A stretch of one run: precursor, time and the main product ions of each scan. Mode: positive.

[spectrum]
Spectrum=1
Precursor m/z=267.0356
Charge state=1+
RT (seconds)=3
idx,Peak m/z,RA %
1,73.0475,100
2,91.0579,90
3,225.0428,6
4,227.0225,11
5,229.0017,38
6,247.0122,6
7,251.0050,8
8,252.9834,25
9,265.0199,19
10,267.0351,21

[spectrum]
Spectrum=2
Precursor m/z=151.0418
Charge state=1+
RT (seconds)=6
idx,Peak m/z,RA %
1,67.0550,44
2,69.0580,42
3,81.0706,49
4,91.0580,39
5,95.0858,65
6,100.9359,88
7,105.0711,44
8,109.0653,56
9,123.0802,41
10,151.0422,100

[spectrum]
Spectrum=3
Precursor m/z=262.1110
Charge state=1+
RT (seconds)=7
idx,Peak m/z,RA %
1,62.0832,6
2,69.9678,5
3,73.0474,42
4,87.0092,6
5,91.0579,45
6,114.0745,6
7,127.8982,6
8,221.0838,7
9,239.0950,100

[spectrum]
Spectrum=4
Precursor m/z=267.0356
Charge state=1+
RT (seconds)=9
idx,Peak m/z,RA %
1,73.0475,100
2,91.0579,91
3,211.0269,7
4,225.0426,7
5,227.0221,12
6,229.0017,39
7,251.0046,8
8,252.9833,28
9,265.0199,23
10,267.0349,23

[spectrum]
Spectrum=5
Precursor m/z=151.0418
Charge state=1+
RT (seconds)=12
idx,Peak m/z,RA %
1,69.0579,49
2,73.0472,46
3,75.0444,46
4,81.0704,56
5,93.0545,41
6,95.0859,77
7,100.9361,80
8,109.0650,62
9,109.1014,52
10,151.0416,100

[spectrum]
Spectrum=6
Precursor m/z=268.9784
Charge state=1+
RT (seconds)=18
idx,Peak m/z,RA %
1,81.9910,3
2,203.0182,3
3,262.7158,3
4,268.9782,100

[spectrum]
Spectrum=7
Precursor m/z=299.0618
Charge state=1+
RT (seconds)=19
idx,Peak m/z,RA %
1,101.9406,5
2,111.9147,5
3,151.0509,5
4,186.1353,5
5,263.8186,5
6,266.9999,7
7,281.0535,11
8,283.0295,25
9,299.0612,100

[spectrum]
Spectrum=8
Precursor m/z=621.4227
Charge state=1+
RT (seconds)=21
idx,Peak m/z,RA %
1,74.0970,100
2,147.1857,11
3,183.1624,58
4,185.1596,16

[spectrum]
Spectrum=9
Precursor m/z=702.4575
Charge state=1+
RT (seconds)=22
idx,Peak m/z,RA %
1,74.0971,100
2,147.1854,14
3,183.1625,87
4,185.1590,23
5,216.9492,4
6,216.9751,15
7,303.3364,7

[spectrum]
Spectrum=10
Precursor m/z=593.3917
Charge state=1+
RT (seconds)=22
idx,Peak m/z,RA %
1,74.0970,100
2,147.1854,10
3,183.1622,51
4,185.1594,13
5,303.3345,6

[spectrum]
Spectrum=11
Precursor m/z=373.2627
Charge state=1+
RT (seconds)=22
idx,Peak m/z,RA %
1,70.9078,6
2,74.0970,100
3,91.0581,9
4,117.8378,6
5,183.1637,13
6,216.8500,48
7,242.0886,7
8,261.9759,6
9,303.3098,7
10,303.3423,7

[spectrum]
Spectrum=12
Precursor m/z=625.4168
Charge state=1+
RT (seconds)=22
idx,Peak m/z,RA %
1,74.0971,100
2,75.1000,6
3,106.0897,5
4,147.1859,6
5,183.1622,24
6,185.1590,34

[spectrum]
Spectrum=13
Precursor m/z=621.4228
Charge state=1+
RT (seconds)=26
idx,Peak m/z,RA %
1,74.0970,100
2,147.1858,12
3,183.1624,54
4,185.1593,15

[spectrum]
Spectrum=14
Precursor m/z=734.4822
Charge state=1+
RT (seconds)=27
idx,Peak m/z,RA %
1,74.0971,100
2,147.1852,12
3,183.1623,61
4,184.1661,4
5,185.1591,57
6,294.2238,5

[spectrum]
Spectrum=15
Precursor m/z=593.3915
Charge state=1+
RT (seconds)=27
idx,Peak m/z,RA %
1,74.0970,100
2,147.1856,8
3,183.1624,53
4,185.1595,17
5,303.3158,5

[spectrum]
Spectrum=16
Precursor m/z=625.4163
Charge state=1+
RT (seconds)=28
idx,Peak m/z,RA %
1,54.8942,5
2,74.0971,100
3,82.9811,5
4,87.1148,6
5,147.1856,14
6,183.1625,22
7,185.1594,44
8,525.6360,6

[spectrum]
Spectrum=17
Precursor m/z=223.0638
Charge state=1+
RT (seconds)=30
idx,Peak m/z,RA %
1,128.0195,31
2,129.0203,27
3,172.0819,16
4,190.9892,47
5,194.9837,20
6,199.9270,61
7,200.0768,54
8,217.9375,39
9,218.0874,21
10,218.9837,100

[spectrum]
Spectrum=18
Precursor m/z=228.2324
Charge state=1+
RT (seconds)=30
idx,Peak m/z,RA %
1,138.9941,7
2,166.9889,12
3,176.9728,6
4,194.9839,49
5,204.9309,8
6,204.9675,8
7,218.9834,10
8,221.9824,6
9,222.9793,100
10,228.2324,29

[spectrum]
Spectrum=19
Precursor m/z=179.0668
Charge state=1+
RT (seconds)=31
idx,Peak m/z,RA %
1,115.0242,12
2,133.0347,80
3,138.0405,5
4,151.0453,38
5,156.0507,100
6,174.0253,5
7,174.0613,41
8,179.0649,15

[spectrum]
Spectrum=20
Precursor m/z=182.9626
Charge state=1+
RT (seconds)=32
idx,Peak m/z,RA %
1,98.9782,10
2,116.9886,24
3,126.9729,5
4,134.9990,57
5,144.9833,16
6,153.0095,29
7,162.9939,100
8,172.9782,12

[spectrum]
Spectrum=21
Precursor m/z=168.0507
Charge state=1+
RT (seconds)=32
idx,Peak m/z,RA %
1,140.0557,11
2,158.0663,100
3,162.9940,9

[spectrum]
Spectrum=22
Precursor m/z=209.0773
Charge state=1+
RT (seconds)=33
idx,Peak m/z,RA %
1,140.0557,7
2,158.0664,53
3,162.9939,15
4,168.0506,6
5,176.0770,26
6,186.0612,100
7,204.0719,21
8,209.0775,6

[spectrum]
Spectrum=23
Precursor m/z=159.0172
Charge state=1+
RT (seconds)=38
idx,Peak m/z,RA %
1,58.9541,14
2,99.9803,26
3,117.9907,90
4,136.0011,100
5,141.0064,6
6,154.0117,7
7,159.0170,10

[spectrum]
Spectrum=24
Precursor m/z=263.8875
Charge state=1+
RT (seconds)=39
idx,Peak m/z,RA %
1,64.0165,100
2,80.9484,17
3,82.9452,4
4,240.9802,5

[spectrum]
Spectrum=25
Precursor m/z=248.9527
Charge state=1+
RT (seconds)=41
idx,Peak m/z,RA %
1,80.9485,20
2,96.9223,35
3,128.0195,53
4,130.0167,27
5,146.0298,10
6,202.9206,100
7,211.9536,13
8,220.9313,65
9,225.9366,44
10,243.9474,19

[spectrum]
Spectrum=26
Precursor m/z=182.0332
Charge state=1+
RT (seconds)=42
idx,Peak m/z,RA %
1,58.9541,12
2,99.9804,26
3,102.0223,6
4,117.9908,93
5,136.0012,100
6,141.0064,8
7,159.0171,17

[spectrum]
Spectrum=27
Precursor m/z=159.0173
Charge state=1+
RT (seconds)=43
idx,Peak m/z,RA %
1,58.9541,13
2,99.9804,24
3,117.9908,89
4,136.0012,100
5,141.0066,6
6,154.0117,6
7,159.0172,10

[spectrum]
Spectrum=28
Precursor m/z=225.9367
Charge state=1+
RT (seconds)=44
idx,Peak m/z,RA %
1,110.0091,8
2,117.9909,8
3,128.0195,55
4,130.0169,28
5,136.0013,9
6,146.0301,13
7,202.9207,100
8,220.9313,73
9,220.9815,8
10,225.9366,32

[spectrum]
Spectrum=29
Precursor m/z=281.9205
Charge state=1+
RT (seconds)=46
idx,Peak m/z,RA %
1,64.0165,100
2,103.0639,6
3,201.9302,12

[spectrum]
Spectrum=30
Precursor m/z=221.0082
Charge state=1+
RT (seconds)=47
idx,Peak m/z,RA %
1,73.0475,21
2,80.9486,6
3,82.0145,17
4,91.0579,28
5,100.0248,47
6,118.0354,19
7,179.9814,58
8,197.9919,100
9,202.9972,9
10,221.0086,8

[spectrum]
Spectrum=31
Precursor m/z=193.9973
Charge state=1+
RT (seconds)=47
idx,Peak m/z,RA %
1,82.0144,43
2,100.0249,100
3,118.0353,46
4,123.0408,6
5,163.9867,9
6,170.9816,5
7,179.9816,40
8,181.9970,10
9,188.9918,11
10,193.9976,6

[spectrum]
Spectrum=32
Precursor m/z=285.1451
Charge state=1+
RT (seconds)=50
idx,Peak m/z,RA %
1,74.0971,5
2,164.9208,85
3,173.0296,7
4,197.0928,10
5,225.1240,8
6,239.1029,8
7,267.1355,7
8,268.9767,16
9,270.1213,8
10,285.1475,100

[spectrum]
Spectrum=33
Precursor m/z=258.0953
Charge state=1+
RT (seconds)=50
idx,Peak m/z,RA %
1,58.0657,11
2,60.0562,10
3,70.0656,7
4,74.0969,6
5,198.1128,9
6,211.9534,14
7,221.2475,15
8,240.0796,7
9,240.1606,7
10,258.0938,100

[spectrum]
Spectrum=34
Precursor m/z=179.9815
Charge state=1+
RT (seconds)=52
idx,Peak m/z,RA %
1,82.0144,34
2,100.0248,100
3,118.0352,48
4,123.0406,5
5,162.0910,8
6,174.9754,5
7,179.9812,31

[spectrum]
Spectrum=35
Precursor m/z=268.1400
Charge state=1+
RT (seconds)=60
idx,Peak m/z,RA %
1,74.0970,20
2,152.0709,4
3,153.0031,13
4,171.0142,100
5,176.1102,18
6,194.1173,6
7,195.0502,5
8,208.1326,20
9,222.1490,5
10,250.1277,19

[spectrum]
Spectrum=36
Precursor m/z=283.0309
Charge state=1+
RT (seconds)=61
idx,Peak m/z,RA %
1,140.0710,6
2,176.0703,4
3,219.0782,8
4,221.0933,8
5,237.0861,8
6,247.1062,6
7,265.0818,17
8,265.1187,20
9,266.9994,13
10,268.9782,100

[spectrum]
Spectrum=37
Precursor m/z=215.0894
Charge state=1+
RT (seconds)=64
idx,Peak m/z,RA %
1,74.0967,10
2,84.0445,5
3,98.0601,4
4,114.0553,8
5,114.0909,4
6,119.0725,6
7,170.0809,11
8,173.0921,8
9,209.9560,7
10,215.0885,100

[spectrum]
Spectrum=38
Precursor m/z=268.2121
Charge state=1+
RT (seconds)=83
idx,Peak m/z,RA %
1,57.0706,6
2,74.0971,100
3,180.1023,7
4,208.1336,12
5,220.0999,9
6,222.0764,9
7,222.1495,7
8,250.0716,7
9,250.1070,11
10,250.1441,11

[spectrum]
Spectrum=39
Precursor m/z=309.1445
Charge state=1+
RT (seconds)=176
idx,Peak m/z,RA %
1,161.0955,25
2,173.0962,26
3,175.0750,26
4,189.0907,29
5,203.1064,28
6,217.0842,26
7,217.8362,27
8,263.1395,32
9,291.1319,48
10,309.1435,100

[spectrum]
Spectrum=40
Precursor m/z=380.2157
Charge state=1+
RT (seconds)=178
idx,Peak m/z,RA %
1,74.0970,18
2,168.1382,15
3,266.1839,100
4,334.1301,6
5,362.1221,6
6,380.2120,79

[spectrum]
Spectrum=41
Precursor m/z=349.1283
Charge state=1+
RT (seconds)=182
idx,Peak m/z,RA %
1,74.0969,69
2,185.0959,64
3,197.0959,67
4,211.1127,69
5,215.1055,96
6,243.1017,69
7,257.1169,78
8,285.1132,100
9,303.1273,73
10,331.1237,81

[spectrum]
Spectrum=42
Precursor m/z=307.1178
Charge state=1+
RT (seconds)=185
idx,Peak m/z,RA %
1,124.0756,62
2,145.1016,63
3,159.0807,60
4,173.0964,95
5,187.0749,59
6,201.0909,89
7,215.1064,92
8,243.1029,73
9,261.1169,100
10,289.1132,86

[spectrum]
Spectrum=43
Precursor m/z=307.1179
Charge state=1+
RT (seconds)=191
idx,Peak m/z,RA %
1,145.1014,62
2,159.0813,59
3,173.0960,87
4,187.1118,62
5,201.0915,73
6,215.1072,87
7,217.8355,59
8,243.1026,69
9,261.1191,100
10,289.1147,72

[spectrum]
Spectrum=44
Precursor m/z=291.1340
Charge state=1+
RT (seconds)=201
idx,Peak m/z,RA %
1,124.0759,100
2,136.0758,10
3,157.1005,9
4,168.0654,10
5,173.0964,10
6,185.0961,9
7,199.1117,12
8,203.1053,9
9,245.1292,87
10,291.1331,58

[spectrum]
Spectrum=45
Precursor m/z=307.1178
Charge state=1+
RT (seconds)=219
idx,Peak m/z,RA %
1,124.0759,58
2,140.0708,76
3,145.1010,70
4,173.0963,100
5,187.1117,72
6,201.0917,90
7,215.1068,94
8,243.1000,76
9,247.0957,70
10,261.1139,82

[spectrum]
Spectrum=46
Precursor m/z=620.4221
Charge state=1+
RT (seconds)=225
idx,Peak m/z,RA %
1,61.9226,6
2,74.0971,100
3,86.9135,8
4,89.0606,7
5,90.0095,6
6,224.1989,13
7,394.1811,8
8,495.2432,11

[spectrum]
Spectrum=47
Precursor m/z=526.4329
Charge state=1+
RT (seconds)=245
idx,Peak m/z,RA %
1,100.1126,45
2,139.0869,4
3,182.1542,11
4,209.1650,40
5,210.1490,36
6,226.1915,13
7,326.2805,8
8,336.2282,12
9,435.3331,36
10,453.3436,100

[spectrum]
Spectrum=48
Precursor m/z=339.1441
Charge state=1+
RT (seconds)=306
idx,Peak m/z,RA %
1,74.0970,24
2,107.0861,21
3,119.0858,22
4,145.1016,19
5,187.1120,26
6,191.1070,21
7,215.1065,21
8,233.1166,24
9,275.1289,21
10,339.1418,100

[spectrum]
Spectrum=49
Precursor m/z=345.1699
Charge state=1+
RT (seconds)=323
idx,Peak m/z,RA %
1,74.0971,39
2,183.1171,21
3,197.1318,26
4,211.1121,28
5,253.1233,24
6,271.1695,27
7,281.1542,38
8,299.1650,32
9,327.1604,34
10,345.1733,100

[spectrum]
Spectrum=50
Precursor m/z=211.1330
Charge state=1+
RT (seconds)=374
idx,Peak m/z,RA %
1,81.0705,25
2,111.0443,16
3,119.0856,18
4,123.0807,100
5,125.0965,20
6,147.1171,27
7,151.1118,55
8,153.0911,72
9,165.1277,19
10,211.1304,71

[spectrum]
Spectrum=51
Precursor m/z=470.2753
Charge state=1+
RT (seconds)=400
idx,Peak m/z,RA %
1,57.0706,8
2,74.0971,100
3,90.0348,5
4,94.0417,8
5,216.9388,12
6,219.2680,6
7,220.9465,6
8,230.9420,33

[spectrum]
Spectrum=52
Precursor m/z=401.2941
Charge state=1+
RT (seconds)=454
idx,Peak m/z,RA %
1,74.0971,100
2,107.0855,4
3,183.1619,9

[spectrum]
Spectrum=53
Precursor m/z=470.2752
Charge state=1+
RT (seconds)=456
idx,Peak m/z,RA %
1,57.0705,10
2,74.0971,100

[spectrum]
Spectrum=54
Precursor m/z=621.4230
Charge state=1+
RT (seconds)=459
idx,Peak m/z,RA %
1,54.0759,4
2,74.0971,100
3,75.1003,4
4,147.1864,9
5,183.1626,31
6,185.1595,6
7,187.1426,4
8,303.3203,6
9,511.4406,5

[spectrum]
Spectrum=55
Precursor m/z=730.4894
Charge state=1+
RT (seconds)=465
idx,Peak m/z,RA %
1,74.0970,100
2,147.1856,14
3,183.1626,88
4,185.1591,21
5,218.1334,12
6,218.1586,13
7,257.1553,5
8,372.2307,6
9,519.6858,5
10,620.3723,5

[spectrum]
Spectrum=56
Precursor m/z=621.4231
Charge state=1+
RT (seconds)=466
idx,Peak m/z,RA %
1,74.0971,100
2,147.1857,10
3,183.1628,43
4,185.1594,13

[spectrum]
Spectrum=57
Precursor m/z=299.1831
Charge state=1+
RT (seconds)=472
idx,Peak m/z,RA %
1,183.1171,12
2,197.1324,16
3,211.1121,11
4,211.1483,11
5,225.1270,11
6,253.1230,9
7,253.1587,11
8,281.1184,10
9,281.1525,10
10,299.1855,100

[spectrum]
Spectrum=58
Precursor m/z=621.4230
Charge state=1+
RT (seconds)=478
idx,Peak m/z,RA %
1,74.0970,100
2,147.1860,6
3,183.1623,46
4,185.1594,11

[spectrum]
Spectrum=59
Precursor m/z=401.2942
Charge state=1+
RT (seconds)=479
idx,Peak m/z,RA %
1,74.0970,100
2,183.1622,11

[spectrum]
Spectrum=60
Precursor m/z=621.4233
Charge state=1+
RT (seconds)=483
idx,Peak m/z,RA %
1,74.0971,100
2,147.1857,6
3,183.1625,47
4,185.1600,10
5,219.2626,9

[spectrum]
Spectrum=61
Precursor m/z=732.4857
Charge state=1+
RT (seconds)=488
idx,Peak m/z,RA %
1,74.0970,100
2,147.1857,11
3,183.1625,66
4,185.1591,31
5,221.8454,8
6,628.8756,5

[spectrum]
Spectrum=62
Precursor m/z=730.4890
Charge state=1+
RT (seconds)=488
idx,Peak m/z,RA %
1,74.0971,100
2,147.1860,11
3,183.1626,80
4,185.1602,19
5,292.2292,6

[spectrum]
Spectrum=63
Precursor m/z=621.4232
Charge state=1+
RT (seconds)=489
idx,Peak m/z,RA %
1,74.0971,100
2,147.1861,11
3,183.1627,57
4,185.1590,16
5,218.8486,9

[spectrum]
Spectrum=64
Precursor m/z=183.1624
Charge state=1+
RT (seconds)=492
idx,Peak m/z,RA %
1,57.0706,10
2,72.9378,6
3,74.0971,100
4,113.9642,25
5,131.9744,13
6,141.9591,5
7,155.0856,4
8,159.9461,5
9,159.9698,7
10,165.0914,8

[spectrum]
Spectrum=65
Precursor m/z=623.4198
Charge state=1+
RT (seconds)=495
idx,Peak m/z,RA %
1,74.0971,100
2,147.1858,7
3,183.1624,27
4,185.1587,18
5,302.7712,4

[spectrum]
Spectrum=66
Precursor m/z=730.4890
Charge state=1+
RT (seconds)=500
idx,Peak m/z,RA %
1,74.0971,100
2,147.1858,11
3,183.1626,71
4,185.1596,13
5,224.9926,5
6,265.2342,4
7,292.2286,5

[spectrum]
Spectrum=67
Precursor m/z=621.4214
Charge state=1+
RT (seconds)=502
idx,Peak m/z,RA %
1,74.0971,100
2,147.1855,10
3,183.1626,39
4,185.1603,9
5,303.3322,4
6,621.4196,87

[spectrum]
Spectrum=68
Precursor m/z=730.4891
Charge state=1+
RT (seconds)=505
idx,Peak m/z,RA %
1,74.0971,100
2,147.1859,15
3,183.1624,92
4,185.1594,17
5,217.7680,16
6,292.2298,6
7,303.3234,5

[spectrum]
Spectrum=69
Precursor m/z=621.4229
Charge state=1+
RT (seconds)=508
idx,Peak m/z,RA %
1,74.0971,100
2,147.1858,7
3,183.1624,43
4,185.1596,11
5,220.1588,5
6,621.4218,14

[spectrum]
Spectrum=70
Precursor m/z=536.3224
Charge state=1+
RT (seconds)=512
idx,Peak m/z,RA %
1,57.0705,10
2,74.0971,100
3,303.3189,6

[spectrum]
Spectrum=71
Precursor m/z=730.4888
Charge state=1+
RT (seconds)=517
idx,Peak m/z,RA %
1,74.0971,100
2,147.1861,13
3,183.1624,85
4,185.1593,14
5,218.1287,11
6,292.2285,6

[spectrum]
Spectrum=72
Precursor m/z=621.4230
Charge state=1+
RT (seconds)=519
idx,Peak m/z,RA %
1,74.0971,100
2,147.1854,10
3,183.1624,48
4,185.1599,14
5,219.7538,8

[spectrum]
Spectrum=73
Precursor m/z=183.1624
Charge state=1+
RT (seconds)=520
idx,Peak m/z,RA %
1,57.0706,11
2,72.9376,6
3,74.0971,100
4,113.9641,22
5,131.9745,11
6,159.9690,6

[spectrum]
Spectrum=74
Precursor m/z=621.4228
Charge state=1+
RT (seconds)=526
idx,Peak m/z,RA %
1,74.0971,100
2,147.1855,7
3,183.1626,53
4,185.1600,15
5,217.7741,17
6,621.4136,6

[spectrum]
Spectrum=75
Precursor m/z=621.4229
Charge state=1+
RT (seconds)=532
idx,Peak m/z,RA %
1,74.0971,100
2,147.1860,9
3,183.1625,48
4,185.1589,11
5,621.4187,5

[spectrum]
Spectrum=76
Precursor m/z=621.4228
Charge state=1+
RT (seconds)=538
idx,Peak m/z,RA %
1,74.0971,100
2,147.1858,9
3,183.1624,51
4,185.1594,13

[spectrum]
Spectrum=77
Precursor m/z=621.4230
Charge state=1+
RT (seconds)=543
idx,Peak m/z,RA %
1,74.0970,100
2,75.1004,4
3,147.1857,8
4,183.1623,54
5,185.1587,12

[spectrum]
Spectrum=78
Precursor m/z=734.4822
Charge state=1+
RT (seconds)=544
idx,Peak m/z,RA %
1,57.0706,10
2,74.0971,100
3,76.1079,5
4,79.0531,5
5,147.1854,8
6,183.1626,41
7,185.1596,33
8,217.8349,5
9,413.8165,6

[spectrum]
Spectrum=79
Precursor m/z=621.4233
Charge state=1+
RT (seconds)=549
idx,Peak m/z,RA %
1,74.0971,100
2,147.1852,9
3,183.1624,44
4,185.1605,10
5,217.9922,11

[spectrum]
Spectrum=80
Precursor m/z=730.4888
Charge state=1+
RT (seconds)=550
idx,Peak m/z,RA %
1,74.0971,100
2,147.1856,14
3,183.1624,91
4,185.1599,18
5,224.0146,4
6,292.2261,6

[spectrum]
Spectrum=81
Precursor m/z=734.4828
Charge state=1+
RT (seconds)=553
idx,Peak m/z,RA %
1,74.0971,100
2,147.1858,10
3,183.1622,43
4,185.1592,38

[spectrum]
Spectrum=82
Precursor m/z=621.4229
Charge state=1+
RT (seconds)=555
idx,Peak m/z,RA %
1,74.0971,100
2,147.1854,7
3,183.1625,42
4,185.1589,10

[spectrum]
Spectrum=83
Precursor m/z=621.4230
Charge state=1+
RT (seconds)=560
idx,Peak m/z,RA %
1,74.0971,100
2,147.1856,9
3,183.1625,48
4,185.1586,12

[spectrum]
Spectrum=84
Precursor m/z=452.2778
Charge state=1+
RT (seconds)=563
idx,Peak m/z,RA %
1,57.0707,9
2,74.0971,100
3,104.9531,6
4,303.3018,8
5,303.3355,13
6,311.2573,11

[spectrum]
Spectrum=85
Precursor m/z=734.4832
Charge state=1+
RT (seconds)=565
idx,Peak m/z,RA %
1,59.0499,5
2,74.0971,100
3,131.1314,4
4,147.1856,9
5,169.0766,4
6,183.1627,41
7,185.1593,44
8,292.2305,4
9,303.3257,6

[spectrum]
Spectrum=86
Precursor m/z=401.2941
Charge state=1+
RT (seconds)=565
idx,Peak m/z,RA %
1,57.0705,5
2,74.0971,100
3,183.1624,10
4,343.1321,8

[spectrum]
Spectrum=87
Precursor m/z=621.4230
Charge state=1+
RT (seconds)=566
idx,Peak m/z,RA %
1,74.0971,100
2,147.1859,10
3,183.1625,49
4,185.1594,12

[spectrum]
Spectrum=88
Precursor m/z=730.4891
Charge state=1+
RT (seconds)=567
idx,Peak m/z,RA %
1,74.0971,100
2,147.1853,13
3,183.1625,86
4,185.1599,20
5,220.0046,8

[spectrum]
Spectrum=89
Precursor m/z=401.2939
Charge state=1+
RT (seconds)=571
idx,Peak m/z,RA %
1,74.0970,100
2,80.9486,6
3,95.0860,4
4,147.1854,5
5,183.1627,11
6,343.1324,12

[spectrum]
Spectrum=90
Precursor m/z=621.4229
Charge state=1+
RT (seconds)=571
idx,Peak m/z,RA %
1,74.0970,100
2,147.1853,8
3,183.1625,41
4,185.1597,12

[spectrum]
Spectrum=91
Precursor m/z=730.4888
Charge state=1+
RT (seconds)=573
idx,Peak m/z,RA %
1,59.0499,5
2,74.0970,100
3,147.1854,13
4,183.1623,75
5,185.1593,12
6,218.9823,7
7,292.2283,4

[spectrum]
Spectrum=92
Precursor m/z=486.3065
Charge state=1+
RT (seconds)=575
idx,Peak m/z,RA %
1,57.0707,8
2,68.9368,5
3,74.0971,100
4,218.1116,11
5,218.1375,18
6,303.3197,10
7,331.1435,6
8,336.1017,5
9,481.2838,5

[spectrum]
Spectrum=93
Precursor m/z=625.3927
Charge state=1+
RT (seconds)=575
idx,Peak m/z,RA %
1,53.9839,4
2,74.0970,43
3,183.1625,8
4,185.1594,11
5,187.1115,4
6,625.3945,100

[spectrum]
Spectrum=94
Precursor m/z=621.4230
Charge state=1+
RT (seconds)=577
idx,Peak m/z,RA %
1,74.0971,100
2,147.1856,9
3,183.1623,54
4,185.1595,12
5,621.4220,14

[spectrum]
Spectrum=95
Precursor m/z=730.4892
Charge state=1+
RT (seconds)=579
idx,Peak m/z,RA %
1,74.0970,100
2,147.1857,15
3,183.1625,93
4,185.1591,18
5,292.2284,4

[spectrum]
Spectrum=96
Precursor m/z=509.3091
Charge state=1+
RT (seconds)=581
idx,Peak m/z,RA %
1,74.0971,34
2,104.9866,5
3,127.0361,7
4,303.3115,15
5,303.3467,12
6,311.8741,7
7,429.3165,14
8,509.3117,100

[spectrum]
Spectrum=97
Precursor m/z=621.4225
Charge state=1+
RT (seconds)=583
idx,Peak m/z,RA %
1,74.0971,100
2,147.1855,8
3,183.1623,39
4,185.1593,10
5,220.1952,7
6,621.4202,15

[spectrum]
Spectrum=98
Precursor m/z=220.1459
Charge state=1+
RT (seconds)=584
idx,Peak m/z,RA %
1,163.0749,7
2,205.1224,100
3,220.1460,79

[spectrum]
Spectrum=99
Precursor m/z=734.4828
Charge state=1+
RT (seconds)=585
idx,Peak m/z,RA %
1,74.0970,100
2,147.1856,12
3,183.1619,49
4,185.1596,45
5,564.3035,5

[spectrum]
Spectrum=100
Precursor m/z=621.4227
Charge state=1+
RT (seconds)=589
idx,Peak m/z,RA %
1,74.0970,100
2,147.1854,9
3,183.1624,44
4,185.1594,14
5,621.4166,7

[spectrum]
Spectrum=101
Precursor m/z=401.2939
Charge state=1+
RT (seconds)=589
idx,Peak m/z,RA %
1,74.0971,100
2,80.9484,7
3,183.1624,7
4,218.1530,5
5,343.1316,22

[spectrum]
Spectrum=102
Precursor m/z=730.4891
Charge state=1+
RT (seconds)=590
idx,Peak m/z,RA %
1,74.0971,96
2,147.1860,15
3,183.1625,100
4,185.1592,18
5,220.0111,6
6,292.2258,5
7,650.4550,4

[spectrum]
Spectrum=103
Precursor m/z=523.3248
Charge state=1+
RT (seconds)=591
idx,Peak m/z,RA %
1,67.9505,4
2,74.0971,22
3,89.8992,4
4,220.9268,12
5,523.3250,100

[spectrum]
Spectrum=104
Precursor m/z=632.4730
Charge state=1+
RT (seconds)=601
idx,Peak m/z,RA %
1,57.0706,11
2,74.0970,100
3,217.1976,10

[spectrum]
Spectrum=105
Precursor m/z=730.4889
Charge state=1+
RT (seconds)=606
idx,Peak m/z,RA %
1,74.0971,100
2,147.1854,14
3,183.1625,80
4,185.1595,16
5,216.8976,17
6,292.2284,6

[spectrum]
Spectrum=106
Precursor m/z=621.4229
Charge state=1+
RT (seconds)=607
idx,Peak m/z,RA %
1,74.0971,100
2,147.1861,11
3,183.1625,43
4,185.1599,10
5,621.4185,6

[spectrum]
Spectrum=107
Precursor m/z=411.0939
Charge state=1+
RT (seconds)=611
idx,Peak m/z,RA %
1,74.0972,8
2,80.9483,11
3,177.1276,8
4,202.1973,5
5,218.0309,22
6,391.2606,6
7,411.0936,100

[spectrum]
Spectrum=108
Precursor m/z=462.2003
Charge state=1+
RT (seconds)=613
idx,Peak m/z,RA %
1,57.0706,11
2,74.0970,100
3,218.7115,10

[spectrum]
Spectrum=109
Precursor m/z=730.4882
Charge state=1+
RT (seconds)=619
idx,Peak m/z,RA %
1,74.0970,100
2,147.1857,12
3,183.1624,70
4,185.1592,13
5,216.9623,7
6,216.9891,7

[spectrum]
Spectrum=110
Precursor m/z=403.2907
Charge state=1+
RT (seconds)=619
idx,Peak m/z,RA %
1,74.0970,100
2,80.9481,6
3,183.1617,9
4,217.1714,15
5,343.1316,4
6,345.2382,22

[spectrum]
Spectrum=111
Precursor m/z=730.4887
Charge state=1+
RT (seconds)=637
idx,Peak m/z,RA %
1,74.0971,100
2,147.1857,14
3,183.1625,75
4,185.1596,15
5,217.0527,7

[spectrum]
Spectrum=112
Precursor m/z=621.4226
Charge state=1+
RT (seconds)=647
idx,Peak m/z,RA %
1,74.0971,100
2,147.1857,9
3,183.1625,61
4,185.1593,13

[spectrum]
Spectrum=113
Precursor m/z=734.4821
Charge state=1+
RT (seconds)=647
idx,Peak m/z,RA %
1,74.0971,100
2,142.1589,7
3,147.1859,13
4,183.1625,51
5,185.1594,47
6,217.8316,9

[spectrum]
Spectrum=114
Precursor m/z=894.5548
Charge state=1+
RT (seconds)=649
idx,Peak m/z,RA %
1,74.0971,86
2,147.1857,14
3,183.1625,100
4,185.1593,29
5,218.2350,11
6,292.2283,6
7,294.2253,6
8,401.2945,14
9,403.2907,23

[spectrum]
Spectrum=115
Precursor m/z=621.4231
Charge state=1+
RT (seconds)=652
idx,Peak m/z,RA %
1,74.0971,100
2,147.1858,10
3,183.1625,56
4,185.1595,15

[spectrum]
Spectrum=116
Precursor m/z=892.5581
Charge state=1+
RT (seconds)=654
idx,Peak m/z,RA %
1,74.0970,67
2,147.1860,16
3,183.1625,100
4,185.1591,13
5,292.2285,10
6,401.2945,27
7,403.2920,16

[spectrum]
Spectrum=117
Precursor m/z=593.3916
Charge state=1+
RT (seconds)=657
idx,Peak m/z,RA %
1,74.0971,100
2,147.1859,8
3,183.1621,36
4,185.1595,10
5,217.8400,14
6,303.3121,6
7,303.3477,4
8,310.3107,15

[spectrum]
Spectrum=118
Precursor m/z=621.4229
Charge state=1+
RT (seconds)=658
idx,Peak m/z,RA %
1,74.0971,100
2,147.1858,10
3,183.1625,50
4,185.1594,13

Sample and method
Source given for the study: environmental samples
Mass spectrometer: Q Exactive HF
Preparation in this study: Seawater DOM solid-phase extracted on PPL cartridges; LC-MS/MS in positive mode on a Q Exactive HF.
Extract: PPL solid-phase extraction
Material: seawater dissolved organic matter
Setting: incubation experiment E3
Method: LC-MS/MS positive mode, Q Exactive HF
Dataset: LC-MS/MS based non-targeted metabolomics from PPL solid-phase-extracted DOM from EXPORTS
